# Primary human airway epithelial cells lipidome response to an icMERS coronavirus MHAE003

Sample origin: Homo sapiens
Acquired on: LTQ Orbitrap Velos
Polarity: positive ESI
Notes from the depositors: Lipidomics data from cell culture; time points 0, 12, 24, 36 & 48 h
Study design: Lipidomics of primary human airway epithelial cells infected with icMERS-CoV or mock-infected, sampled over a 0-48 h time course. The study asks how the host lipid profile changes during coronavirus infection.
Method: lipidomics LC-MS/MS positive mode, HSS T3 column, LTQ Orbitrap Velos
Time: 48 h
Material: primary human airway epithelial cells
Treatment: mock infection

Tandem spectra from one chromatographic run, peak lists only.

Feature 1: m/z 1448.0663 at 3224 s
(1394.3401 : 6)
(1390.4604 : 7)
(916.8695 : 7)
(915.7599 : 28)
(899.7980 : 6)
(772.8920 : 7)
(760.7781 : 6)
(759.7966 : 28)
(758.7236 : 28)
(747.7307 : 9)
(746.7672 : 10)
(733.7412 : 19)
(732.7009 : 100)
(730.8208 : 9)
(717.7217 : 60)
(716.7224 : 59)
(691.8220 : 22)
(690.7177 : 24)

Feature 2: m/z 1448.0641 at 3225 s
(1389.2505 : 7)
(915.8340 : 8)
(843.9277 : 5)
(840.8004 : 4)
(772.8844 : 4)
(758.7887 : 41)
(746.8449 : 11)
(733.8289 : 8)
(732.7109 : 62)
(730.7280 : 5)
(716.7106 : 100)
(715.7866 : 12)
(690.7003 : 32)

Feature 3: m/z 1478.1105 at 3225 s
(1419.3339 : 6)
(941.7836 : 6)
(903.7721 : 5)
(772.7200 : 12)
(760.6833 : 4)
(759.7100 : 7)
(758.7269 : 100)
(746.7687 : 12)
(745.7557 : 6)
(734.7865 : 14)
(732.6991 : 10)
(720.6981 : 83)
(719.9671 : 7)
(718.7341 : 4)

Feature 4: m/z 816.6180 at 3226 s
(798.8918 : 9)
(758.7666 : 72)
(757.6388 : 23)
(631.7176 : 100)
(630.7560 : 19)
(629.9518 : 9)
(184.1079 : 65)

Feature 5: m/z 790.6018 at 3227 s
(732.6180 : 90)
(605.6498 : 100)
(604.6783 : 21)
(603.7047 : 15)
(184.0096 : 10)

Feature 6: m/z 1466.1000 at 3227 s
(1406.3264 : 4)
(916.8140 : 5)
(915.7628 : 5)
(759.7295 : 6)
(747.7013 : 14)
(746.7332 : 11)
(734.6918 : 27)
(733.7058 : 100)
(732.7017 : 82)
(707.6600 : 4)
(706.6692 : 4)

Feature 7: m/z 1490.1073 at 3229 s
(1431.2806 : 6)
(941.8260 : 5)
(915.7150 : 6)
(772.7074 : 11)
(758.6470 : 100)
(746.7112 : 14)
(732.6551 : 85)

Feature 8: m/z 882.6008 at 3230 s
(864.7963 : 24)
(850.8794 : 8)
(824.9027 : 7)
(822.7905 : 27)
(769.7823 : 8)
(742.8066 : 10)
(630.8530 : 9)
(630.1603 : 13)
(627.7783 : 17)
(602.6703 : 12)
(600.3638 : 8)
(583.8265 : 8)
(575.6810 : 9)
(557.7822 : 10)
(506.5942 : 12)
(476.4728 : 9)
(311.3706 : 100)
(308.2380 : 40)

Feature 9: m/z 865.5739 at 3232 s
(631.0998 : 6)
(548.1794 : 5)
(542.9928 : 5)
(511.9476 : 5)
(500.1655 : 6)
(275.2453 : 6)
(265.8010 : 5)
(264.8939 : 5)
(252.9036 : 6)
(223.1564 : 6)
(186.0762 : 11)
(185.0768 : 19)
(184.0727 : 100)

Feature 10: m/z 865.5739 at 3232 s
(847.8832 : 7)
(734.6874 : 100)
(733.6536 : 30)
(732.5776 : 10)
(605.7419 : 5)

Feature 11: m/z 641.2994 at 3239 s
(624.2545 : 100)
(622.7719 : 5)
(368.2409 : 5)
(339.9509 : 26)

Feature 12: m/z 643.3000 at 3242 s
(626.2941 : 100)
(625.1881 : 10)
(342.0278 : 15)
(340.1725 : 7)
(269.2785 : 14)
(267.2820 : 34)

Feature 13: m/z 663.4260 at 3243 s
(608.9261 : 6)
(607.3947 : 28)
(551.3323 : 60)
(549.3192 : 8)
(522.5228 : 100)
(495.2690 : 22)
(495.2148 : 11)
(494.4775 : 6)
(403.2375 : 7)
(352.7156 : 6)
(348.6503 : 6)
(315.6638 : 6)
(309.2769 : 9)
(308.2658 : 46)
(307.2618 : 50)
(184.0718 : 15)
(95.0849 : 9)
(91.8669 : 6)

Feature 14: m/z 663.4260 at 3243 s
(645.6232 : 29)
(644.7686 : 13)
(607.5713 : 100)
(606.5406 : 16)
(605.7836 : 10)
(603.6077 : 5)
(551.4310 : 11)
(550.5487 : 5)
(534.5573 : 6)
(533.5402 : 14)
(522.6695 : 61)
(405.3626 : 5)
(309.3542 : 5)
(308.3426 : 9)

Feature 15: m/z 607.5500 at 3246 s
(551.4949 : 100)
(550.4798 : 22)
(532.7685 : 5)
(268.3118 : 8)
(267.2974 : 12)
(266.3261 : 21)
(265.2996 : 21)
(247.2430 : 5)

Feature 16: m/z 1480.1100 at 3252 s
(1421.4152 : 7)
(1420.2322 : 7)
(942.8047 : 8)
(904.8657 : 7)
(774.8136 : 6)
(773.7420 : 17)
(772.7601 : 10)
(760.7196 : 33)
(759.7671 : 100)
(758.7625 : 80)
(747.7706 : 5)
(736.6833 : 5)
(735.7784 : 11)
(734.6765 : 11)
(722.7037 : 26)
(721.7173 : 85)
(720.6974 : 78)

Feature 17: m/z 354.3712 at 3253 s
(337.2918 : 28)
(336.2507 : 17)
(175.0687 : 62)
(103.0580 : 100)

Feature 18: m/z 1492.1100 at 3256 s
(1433.3630 : 5)
(1432.2119 : 5)
(942.6776 : 7)
(916.7574 : 7)
(773.7594 : 15)
(772.7026 : 12)
(760.6644 : 28)
(759.6726 : 100)
(758.6606 : 83)
(747.6799 : 14)
(746.7695 : 13)
(734.6546 : 21)
(733.6474 : 94)
(732.6805 : 86)

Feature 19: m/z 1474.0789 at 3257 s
(941.8909 : 4)
(772.9243 : 8)
(760.6862 : 8)
(759.7560 : 28)
(758.7136 : 100)
(742.6382 : 5)
(730.7181 : 9)
(716.6864 : 43)
(715.7142 : 27)
(714.7427 : 22)

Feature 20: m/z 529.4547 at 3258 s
(511.5210 : 42)
(510.5857 : 7)
(473.5168 : 7)
(412.4792 : 100)
(384.3550 : 6)

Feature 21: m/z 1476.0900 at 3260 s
(942.9038 : 13)
(941.9454 : 15)
(786.8288 : 10)
(785.8999 : 13)
(784.7960 : 7)
(773.8854 : 8)
(772.6667 : 9)
(761.5328 : 9)
(760.7722 : 31)
(759.7256 : 100)
(758.6863 : 72)
(756.7844 : 7)
(744.8209 : 8)
(743.8226 : 12)
(732.6979 : 16)
(718.7177 : 32)
(717.6669 : 71)
(716.5264 : 45)

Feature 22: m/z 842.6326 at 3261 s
(824.8088 : 13)
(784.8353 : 7)
(783.8253 : 8)
(657.7429 : 100)
(656.8540 : 14)
(655.7642 : 8)
(184.0345 : 20)

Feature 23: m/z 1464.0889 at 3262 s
(1405.3077 : 6)
(942.7971 : 8)
(941.8182 : 15)
(915.8134 : 5)
(772.7390 : 5)
(759.8094 : 9)
(758.6717 : 43)
(746.7900 : 13)
(732.7686 : 100)
(706.6907 : 22)
(705.8173 : 13)

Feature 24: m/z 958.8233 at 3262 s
(941.8737 : 18)
(940.9417 : 35)
(926.8292 : 32)
(922.8859 : 11)
(900.7397 : 21)
(846.7791 : 11)
(842.7518 : 11)
(760.8112 : 17)
(759.9459 : 18)
(758.9794 : 21)
(757.7318 : 100)
(756.7141 : 38)
(628.7108 : 13)
(605.8454 : 31)
(601.3519 : 15)
(372.1249 : 11)
(295.2676 : 11)
(227.1331 : 13)

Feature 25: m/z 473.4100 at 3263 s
(456.2812 : 8)
(455.5076 : 42)
(454.5128 : 16)
(417.3959 : 41)
(413.3341 : 4)
(361.3796 : 100)
(360.2929 : 76)
(359.2939 : 23)
(342.3576 : 69)
(249.0395 : 21)
(248.1957 : 28)
(247.1787 : 19)
(177.1672 : 11)
(137.0305 : 17)
(136.0752 : 14)
(135.0450 : 47)
(132.1070 : 38)
(88.9891 : 6)

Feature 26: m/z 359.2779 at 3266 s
(342.2809 : 10)
(341.3022 : 25)
(313.3334 : 6)
(303.3000 : 12)
(267.2868 : 21)
(247.1690 : 80)
(243.0399 : 10)
(221.2684 : 10)
(201.2532 : 10)
(185.1157 : 7)
(183.2231 : 5)
(177.0389 : 7)
(157.0937 : 9)
(147.0144 : 4)
(145.0542 : 7)
(134.9730 : 100)
(122.9205 : 7)
(88.9727 : 9)

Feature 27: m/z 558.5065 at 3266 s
(540.5598 : 31)
(539.5574 : 63)
(511.5260 : 60)
(497.5129 : 56)
(484.4962 : 39)
(483.4955 : 65)
(470.4831 : 33)
(469.4784 : 51)
(456.4643 : 32)
(455.4623 : 56)
(442.4542 : 32)
(441.4519 : 48)
(427.4277 : 31)
(296.3291 : 38)
(272.2912 : 32)
(271.2847 : 41)
(269.3026 : 95)
(268.2993 : 100)

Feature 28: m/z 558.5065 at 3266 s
(541.6133 : 25)
(540.6860 : 64)
(539.7103 : 100)
(521.6993 : 7)
(512.6960 : 6)
(511.6075 : 13)
(502.6005 : 18)
(498.7005 : 8)
(497.6041 : 18)
(495.6901 : 12)
(484.7576 : 7)
(479.5764 : 8)
(471.4977 : 11)
(470.6749 : 8)
(469.6825 : 15)
(440.6886 : 11)
(437.7060 : 8)
(426.6630 : 6)

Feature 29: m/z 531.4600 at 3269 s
(513.5941 : 100)
(512.6562 : 7)
(475.5237 : 18)
(473.5138 : 9)
(472.4799 : 9)
(471.4933 : 5)
(455.4949 : 5)
(447.4667 : 5)
(413.4754 : 5)
(408.4930 : 10)
(393.4509 : 4)
(345.3305 : 26)
(291.2968 : 10)
(273.2467 : 18)
(265.3153 : 8)
(264.2905 : 19)
(163.1632 : 5)

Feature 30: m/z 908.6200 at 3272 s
(891.8910 : 17)
(891.0176 : 78)
(876.7542 : 17)
(874.1213 : 16)
(863.7866 : 12)
(855.8810 : 11)
(796.9303 : 14)
(723.7310 : 24)
(722.6831 : 100)
(648.5391 : 16)
(585.5909 : 13)
(438.3735 : 24)
(437.4149 : 17)
(364.3061 : 13)
(283.2958 : 31)
(255.3114 : 43)
(228.2257 : 14)
(227.2652 : 22)

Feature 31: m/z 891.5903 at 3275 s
(873.8715 : 14)
(760.7086 : 100)
(759.7083 : 30)
(758.7239 : 14)
(746.6953 : 5)
(631.7457 : 23)
(607.4879 : 5)

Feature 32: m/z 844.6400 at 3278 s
(827.7604 : 21)
(826.8041 : 91)
(812.7836 : 15)
(786.8135 : 94)
(785.6736 : 52)
(784.6935 : 23)
(773.7441 : 19)
(759.7559 : 100)
(758.7194 : 44)
(748.0046 : 14)
(675.6160 : 15)
(661.6287 : 17)
(659.6171 : 31)
(632.7990 : 12)
(619.7045 : 13)
(246.1327 : 21)
(185.1426 : 13)
(184.1101 : 65)

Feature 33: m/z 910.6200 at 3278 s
(893.7705 : 10)
(892.8542 : 11)
(892.1064 : 6)
(853.8430 : 5)
(852.7946 : 15)
(851.9689 : 6)
(850.7421 : 8)
(798.6588 : 9)
(725.6948 : 13)
(724.7167 : 100)
(724.0732 : 16)
(716.6940 : 56)
(706.7053 : 5)
(629.7133 : 9)
(605.7947 : 8)
(575.6884 : 8)
(562.8364 : 6)
(435.4276 : 6)

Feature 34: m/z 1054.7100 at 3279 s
(1038.0302 : 7)
(1036.9415 : 100)
(1028.7876 : 8)
(1023.1117 : 5)
(1009.9608 : 6)
(941.9940 : 5)
(893.0365 : 8)
(892.2938 : 17)
(874.8381 : 6)
(801.2472 : 10)
(784.8276 : 7)
(729.8668 : 11)
(712.7714 : 24)
(568.7191 : 15)
(567.5018 : 5)
(550.8521 : 41)
(549.6613 : 8)
(548.8021 : 13)

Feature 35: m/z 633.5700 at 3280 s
(615.6747 : 23)
(577.6457 : 23)
(559.6733 : 33)
(558.6885 : 21)
(349.3427 : 50)
(348.3771 : 100)
(347.3622 : 56)
(330.3663 : 12)
(292.3472 : 62)
(291.3172 : 46)
(274.3192 : 19)
(273.3369 : 16)
(269.7223 : 10)
(267.3092 : 17)
(250.3144 : 12)
(249.2031 : 10)
(192.2460 : 13)
(191.2450 : 10)

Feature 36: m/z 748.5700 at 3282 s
(730.6584 : 8)
(624.6343 : 8)
(390.2311 : 16)
(359.2621 : 4)
(185.9967 : 8)
(184.9908 : 27)
(184.0178 : 100)

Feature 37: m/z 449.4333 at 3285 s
(431.4645 : 100)
(393.4194 : 13)
(379.3227 : 19)
(375.3653 : 9)
(365.3912 : 25)
(351.3850 : 20)
(337.3771 : 17)
(323.2539 : 27)
(309.3797 : 25)
(295.1837 : 20)
(281.1902 : 25)
(253.2152 : 19)
(239.1883 : 19)
(225.1779 : 14)
(211.1295 : 11)
(207.2204 : 9)
(196.8999 : 12)
(165.1777 : 8)

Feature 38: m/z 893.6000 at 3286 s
(876.7726 : 19)
(875.8026 : 82)
(861.8508 : 100)
(840.3713 : 11)
(835.9630 : 24)
(834.8091 : 11)
(833.6093 : 11)
(803.9546 : 10)
(762.8281 : 47)
(761.8163 : 17)
(728.7169 : 17)
(663.7220 : 12)
(633.7383 : 96)
(632.7278 : 34)
(609.4474 : 10)
(603.7404 : 17)
(585.5994 : 14)
(306.1793 : 10)

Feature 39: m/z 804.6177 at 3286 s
(786.7655 : 20)
(746.7173 : 7)
(745.6134 : 37)
(621.6191 : 4)
(619.6950 : 37)
(605.8001 : 6)
(397.3375 : 6)
(246.1581 : 5)
(184.0621 : 100)

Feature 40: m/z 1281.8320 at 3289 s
(1265.9159 : 29)
(1263.9343 : 40)
(1250.5156 : 29)
(1249.8187 : 16)
(1215.1545 : 30)
(1111.2985 : 37)
(1079.8156 : 15)
(1064.9176 : 13)
(940.9672 : 31)
(784.8124 : 100)
(772.9359 : 42)
(759.6155 : 44)
(749.5420 : 35)
(746.8078 : 37)
(741.7004 : 14)
(648.5637 : 21)
(554.6792 : 49)
(522.5286 : 26)

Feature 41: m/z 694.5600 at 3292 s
(186.0773 : 11)
(185.0766 : 26)
(184.0728 : 100)

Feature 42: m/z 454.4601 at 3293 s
(454.4569 : 100)
(436.4486 : 28)
(424.4502 : 83)
(406.4387 : 39)
(398.3918 : 16)
(398.3568 : 11)
(384.3829 : 24)
(380.4258 : 22)
(298.3097 : 23)
(296.3311 : 10)
(271.2847 : 6)
(173.0949 : 15)
(125.1324 : 6)
(123.1167 : 6)
(115.0865 : 14)
(111.1167 : 17)
(97.1010 : 16)
(95.0852 : 6)

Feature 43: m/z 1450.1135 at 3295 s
(1391.3984 : 7)
(941.8602 : 11)
(772.7711 : 15)
(758.7122 : 80)
(706.7644 : 12)
(692.7133 : 100)
(691.6599 : 4)

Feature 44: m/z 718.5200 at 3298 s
(577.5916 : 18)
(576.6023 : 23)
(477.3600 : 4)
(185.0663 : 19)
(184.1216 : 100)

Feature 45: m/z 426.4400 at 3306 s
(409.4223 : 100)
(398.4391 : 13)
(394.3347 : 11)
(368.3684 : 19)
(366.4328 : 14)
(350.2674 : 10)
(338.3963 : 16)
(320.2372 : 31)
(314.3027 : 9)
(300.3351 : 26)
(298.2754 : 19)
(270.2663 : 9)
(268.3377 : 15)
(259.2271 : 56)
(255.2049 : 8)
(170.1836 : 11)
(156.1227 : 7)
(111.0605 : 9)

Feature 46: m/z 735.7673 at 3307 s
(369.3910 : 48)
(368.3876 : 50)
(186.0771 : 8)
(185.0763 : 13)
(184.0726 : 100)

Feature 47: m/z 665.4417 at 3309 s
(648.6695 : 30)
(647.6633 : 93)
(646.8132 : 71)
(630.6918 : 23)
(629.5026 : 15)
(609.5172 : 100)
(608.4723 : 90)
(607.6044 : 28)
(605.7122 : 13)
(593.5254 : 7)
(581.5751 : 8)
(580.7254 : 6)
(563.5751 : 9)
(553.4371 : 17)
(524.5932 : 10)
(459.4595 : 6)
(403.2909 : 6)
(371.1391 : 20)

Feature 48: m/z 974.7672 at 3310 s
(607.3878 : 11)
(551.3269 : 55)
(495.2639 : 100)
(439.2023 : 33)
(368.3869 : 9)

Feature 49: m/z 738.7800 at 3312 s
(720.7520 : 9)
(695.5959 : 47)
(680.4124 : 4)
(679.5791 : 100)
(615.6831 : 4)
(597.6108 : 30)
(368.4504 : 18)

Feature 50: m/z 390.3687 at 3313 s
(364.3565 : 6)
(332.3336 : 10)
(307.1902 : 8)
(306.1276 : 100)
(260.2456 : 4)
(247.1035 : 10)
(245.2559 : 6)
(222.2216 : 12)

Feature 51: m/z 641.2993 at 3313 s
(624.4673 : 53)
(623.8239 : 100)
(622.7595 : 65)
(605.8343 : 8)
(604.7507 : 4)
(594.7388 : 4)
(585.5860 : 72)
(584.5211 : 27)
(583.5864 : 4)
(519.5893 : 7)
(510.4687 : 7)
(435.3993 : 5)
(379.3510 : 5)
(340.0397 : 27)
(333.2952 : 16)
(309.3230 : 14)
(307.3769 : 6)
(267.3326 : 51)

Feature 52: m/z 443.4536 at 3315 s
(426.4631 : 24)
(425.4210 : 100)
(401.4535 : 9)
(387.3720 : 24)
(386.4220 : 9)
(373.4609 : 12)
(359.3096 : 7)
(325.3565 : 7)
(233.2359 : 12)
(215.0399 : 11)
(205.1273 : 10)
(191.1421 : 30)
(189.1438 : 10)
(175.1082 : 8)
(165.1899 : 8)
(163.1543 : 9)
(149.0283 : 30)
(135.0778 : 12)

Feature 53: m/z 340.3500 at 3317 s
(323.4028 : 16)
(322.3441 : 100)
(284.3573 : 20)
(283.3414 : 10)
(280.2910 : 11)
(248.1390 : 9)
(95.1165 : 5)
(83.1076 : 4)

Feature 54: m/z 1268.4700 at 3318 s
(1256.5408 : 8)
(1252.2920 : 9)
(1251.4327 : 8)
(943.8638 : 6)
(909.8260 : 5)
(353.4348 : 13)
(311.3302 : 14)
(310.3836 : 21)
(309.3285 : 100)

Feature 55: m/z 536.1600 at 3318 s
(518.4858 : 5)
(282.2783 : 19)
(264.2678 : 100)
(252.2677 : 31)

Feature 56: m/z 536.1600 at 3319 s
(518.7362 : 100)
(517.7092 : 10)
(506.5955 : 15)
(503.1374 : 9)
(281.0742 : 5)
(264.2242 : 8)

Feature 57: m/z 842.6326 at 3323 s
(824.8645 : 9)
(784.7557 : 11)
(657.6987 : 100)
(656.7223 : 9)
(655.7490 : 9)
(184.1899 : 27)

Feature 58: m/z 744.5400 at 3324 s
(604.2878 : 4)
(603.5987 : 100)
(602.6233 : 14)
(601.6322 : 9)
(184.0314 : 13)

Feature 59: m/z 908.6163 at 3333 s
(891.7052 : 18)
(890.7758 : 100)
(876.8291 : 12)
(874.9464 : 10)
(848.7896 : 29)
(842.2097 : 13)
(832.2686 : 12)
(813.4434 : 20)
(796.9288 : 28)
(668.6404 : 10)
(639.8193 : 17)
(603.7418 : 17)
(520.4617 : 11)
(348.2661 : 14)
(309.3084 : 49)
(296.1133 : 11)
(284.3336 : 18)
(281.3034 : 11)

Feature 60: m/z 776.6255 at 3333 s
(187.0810 : 7)
(186.0771 : 33)
(185.0762 : 34)
(184.0726 : 100)
(124.9997 : 5)
(95.0854 : 7)

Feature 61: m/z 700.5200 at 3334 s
(682.6520 : 38)
(681.6536 : 15)
(392.3828 : 6)
(391.3693 : 10)
(390.3819 : 7)
(366.3563 : 55)
(365.3933 : 100)
(364.3439 : 74)
(337.2744 : 16)
(336.2876 : 29)
(335.3213 : 17)

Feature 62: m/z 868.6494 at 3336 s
(851.8480 : 29)
(850.8090 : 100)
(836.6371 : 24)
(833.9117 : 13)
(832.9452 : 12)
(823.8934 : 11)
(810.7516 : 100)
(809.7596 : 15)
(809.0815 : 9)
(808.2875 : 14)
(756.8185 : 16)
(755.7487 : 11)
(754.1599 : 11)
(683.7206 : 84)
(682.8561 : 22)
(530.5839 : 11)
(307.2145 : 9)
(294.3289 : 13)

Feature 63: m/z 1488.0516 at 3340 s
(1013.0688 : 21)
(955.6729 : 7)
(786.7671 : 12)
(784.8096 : 15)
(772.7891 : 100)
(769.8875 : 7)
(768.8080 : 13)
(744.7721 : 6)
(742.6890 : 11)
(730.7629 : 14)
(720.7455 : 8)
(719.6997 : 10)
(718.7051 : 12)
(716.6688 : 66)
(704.5995 : 19)
(698.6189 : 60)
(605.7072 : 20)
(364.3185 : 13)

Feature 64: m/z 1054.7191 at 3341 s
(892.6581 : 40)
(730.7990 : 24)
(729.9989 : 5)
(568.6382 : 100)
(550.6626 : 28)

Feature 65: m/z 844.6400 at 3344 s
(826.8102 : 68)
(786.7971 : 8)
(785.8146 : 9)
(784.9733 : 6)
(659.7531 : 82)
(658.7852 : 16)
(657.7565 : 12)
(603.7221 : 10)
(589.6122 : 7)
(184.0085 : 100)

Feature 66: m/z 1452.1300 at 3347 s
(1393.2367 : 4)
(917.8162 : 8)
(748.6968 : 13)
(735.7035 : 8)
(734.7112 : 67)
(732.8474 : 12)
(719.6575 : 5)
(718.7140 : 100)
(717.7252 : 8)
(716.7013 : 6)

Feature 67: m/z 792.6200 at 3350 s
(734.8656 : 4)
(651.6632 : 9)
(630.7944 : 6)
(612.6733 : 13)
(607.6908 : 100)
(606.7189 : 18)
(605.6891 : 11)
(184.0823 : 8)

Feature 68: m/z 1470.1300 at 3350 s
(918.8329 : 7)
(917.8140 : 5)
(749.7308 : 16)
(748.7654 : 13)
(736.6720 : 23)
(735.7153 : 100)
(734.7308 : 89)

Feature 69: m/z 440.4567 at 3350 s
(422.4341 : 52)
(378.2182 : 7)
(366.3716 : 100)
(354.3725 : 13)
(338.3757 : 10)
(328.3567 : 56)
(322.6797 : 6)
(296.3300 : 12)
(296.2952 : 8)
(259.2374 : 7)
(236.9118 : 6)
(212.2010 : 8)
(201.9553 : 6)
(195.0392 : 6)
(156.8391 : 6)
(125.0740 : 6)
(118.8889 : 5)
(101.0598 : 8)

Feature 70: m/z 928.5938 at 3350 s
(588.5938 : 8)
(514.0910 : 6)
(375.8101 : 6)
(309.2777 : 82)
(281.2465 : 84)
(264.2677 : 100)
(252.2697 : 10)
(230.0914 : 6)
(220.9922 : 7)
(206.8148 : 6)
(184.0728 : 71)
(159.0540 : 6)
(157.9913 : 8)

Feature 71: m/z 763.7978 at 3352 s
(382.4029 : 62)
(185.0764 : 12)
(184.0727 : 100)

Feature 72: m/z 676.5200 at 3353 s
(448.1861 : 4)
(366.2642 : 8)
(365.2636 : 9)
(364.2600 : 8)
(313.2634 : 61)
(312.2606 : 100)
(311.2570 : 60)
(267.2860 : 7)
(266.2853 : 5)
(237.2202 : 5)
(184.0722 : 5)
(121.1007 : 5)

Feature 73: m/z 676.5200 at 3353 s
(658.6207 : 31)
(535.5508 : 5)
(366.3545 : 64)
(365.3050 : 100)
(364.2516 : 68)
(313.2270 : 14)
(312.2356 : 23)
(311.3136 : 15)

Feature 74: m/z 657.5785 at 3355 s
(639.7247 : 28)
(638.8918 : 11)
(621.7553 : 19)
(620.7452 : 28)
(601.6539 : 11)
(583.7092 : 15)
(373.3792 : 100)
(366.1953 : 6)
(355.3688 : 9)
(341.3410 : 45)
(337.3913 : 6)
(317.3727 : 15)
(299.3595 : 49)
(267.3103 : 62)
(266.3126 : 77)
(205.1729 : 21)
(203.1706 : 5)
(173.1399 : 6)
